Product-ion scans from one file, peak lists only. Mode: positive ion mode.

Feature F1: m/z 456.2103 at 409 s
[237.028, 42]|[279.040, 100]|[339.042, 56]

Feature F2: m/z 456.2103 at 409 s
[279.039, 100]

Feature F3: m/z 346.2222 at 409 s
[92.024, 46]|[92.030, 100]

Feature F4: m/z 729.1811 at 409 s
[729.180, 100]

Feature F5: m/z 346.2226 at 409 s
[317.197, 4]|[318.192, 18]|[319.195, 3]|[323.147, 100]|[324.151, 16]|[346.223, 71]

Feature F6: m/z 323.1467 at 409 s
[251.126, 6]|[323.147, 100]

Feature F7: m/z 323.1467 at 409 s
[92.029, 11]|[323.146, 100]

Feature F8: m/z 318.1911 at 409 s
[317.197, 20]|[318.191, 100]

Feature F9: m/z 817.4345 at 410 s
[92.025, 39]|[773.443, 100]|[817.430, 95]

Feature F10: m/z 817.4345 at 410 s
[817.426, 100]

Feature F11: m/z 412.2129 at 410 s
[405.227, 2]|[406.223, 5]|[410.218, 13]|[412.213, 100]

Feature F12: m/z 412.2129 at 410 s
[137.096, 18]|[165.091, 37]|[254.081, 28]|[324.158, 33]|[349.163, 25]|[366.206, 58]|[371.182, 33]|[412.211, 100]

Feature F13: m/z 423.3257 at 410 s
[95.086, 34]|[423.326, 100]

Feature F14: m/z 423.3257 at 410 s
[423.326, 100]

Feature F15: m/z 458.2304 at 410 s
[92.026, 28]|[237.029, 26]|[279.039, 100]|[321.050, 26]|[395.206, 30]

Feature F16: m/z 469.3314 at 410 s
[469.331, 100]

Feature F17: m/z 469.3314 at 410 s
[189.164, 45]|[469.333, 100]

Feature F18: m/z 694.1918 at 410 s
[694.192, 100]

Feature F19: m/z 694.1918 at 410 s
[579.126, 100]

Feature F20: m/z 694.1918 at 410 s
[579.128, 100]

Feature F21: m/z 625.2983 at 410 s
[552.353, 20]|[610.264, 28]|[611.265, 24]|[612.265, 13]|[622.299, 11]|[623.295, 11]|[625.298, 100]

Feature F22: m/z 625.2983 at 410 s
[279.039, 36]|[381.070, 38]|[423.080, 38]|[625.299, 100]

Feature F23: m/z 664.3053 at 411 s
[552.353, 18]|[610.264, 25]|[611.265, 22]|[612.265, 12]|[622.299, 10]|[623.295, 10]|[625.298, 91]|[626.302, 27]|[664.306, 100]

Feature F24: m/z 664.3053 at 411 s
[109.101, 63]|[363.060, 69]|[423.082, 68]|[625.294, 100]

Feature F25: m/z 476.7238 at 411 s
[309.118, 49]|[310.121, 5]|[387.132, 12]|[415.721, 7]|[423.326, 77]|[424.329, 25]|[425.340, 9]|[426.344, 2]|[436.235, 10]|[436.737, 5]|[437.717, 36]|[438.720, 6]|[441.336, 21]|[442.341, 6]|[456.210, 100]|[456.712, 51]|[457.212, 21]|[458.230, 68]|[459.234, 9]|[466.218, 20]|[467.218, 19]|[468.214, 6]|[468.217, 5]|[476.724, 48]

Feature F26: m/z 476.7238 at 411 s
[79.022, 14]|[92.029, 18]|[95.086, 16]|[219.017, 24]|[237.028, 27]|[261.029, 20]|[279.039, 100]|[321.049, 15]|[339.043, 64]|[434.216, 72]|[434.717, 32]

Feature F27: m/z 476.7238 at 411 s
[192.047, 27]|[237.028, 28]|[261.028, 28]|[279.038, 100]|[339.042, 66]|[434.216, 27]|[456.208, 32]

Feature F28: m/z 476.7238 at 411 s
[279.039, 100]|[339.042, 49]|[434.218, 76]

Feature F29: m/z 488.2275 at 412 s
[70.066, 84]|[92.028, 92]|[428.205, 71]|[488.224, 100]

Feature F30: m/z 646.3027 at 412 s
[646.302, 100]

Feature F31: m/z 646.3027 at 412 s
[321.049, 47]|[363.060, 43]|[646.304, 100]

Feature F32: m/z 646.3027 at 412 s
[92.029, 35]|[627.138, 29]|[646.302, 100]

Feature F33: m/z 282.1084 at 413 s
[233.154, 87]|[280.089, 86]|[280.590, 31]|[282.108, 100]

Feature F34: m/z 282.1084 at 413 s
[79.021, 2]|[84.960, 71]|[102.970, 10]|[162.973, 30]|[180.984, 100]|[198.994, 20]|[204.000, 5]|[240.987, 18]

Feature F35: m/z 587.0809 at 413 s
[257.044, 100]|[587.078, 55]

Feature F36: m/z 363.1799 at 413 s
[299.163, 73]|[345.169, 94]|[363.178, 100]

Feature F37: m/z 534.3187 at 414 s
[534.318, 100]

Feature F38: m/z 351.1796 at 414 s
[274.115, 54]|[332.686, 99]|[333.693, 92]|[340.672, 28]|[341.677, 19]|[351.180, 100]

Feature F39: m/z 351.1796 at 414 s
[79.022, 54]|[84.960, 33]|[92.027, 42]|[273.925, 72]|[319.157, 100]|[319.657, 52]|[328.164, 92]

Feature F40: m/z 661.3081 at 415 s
[661.308, 100]
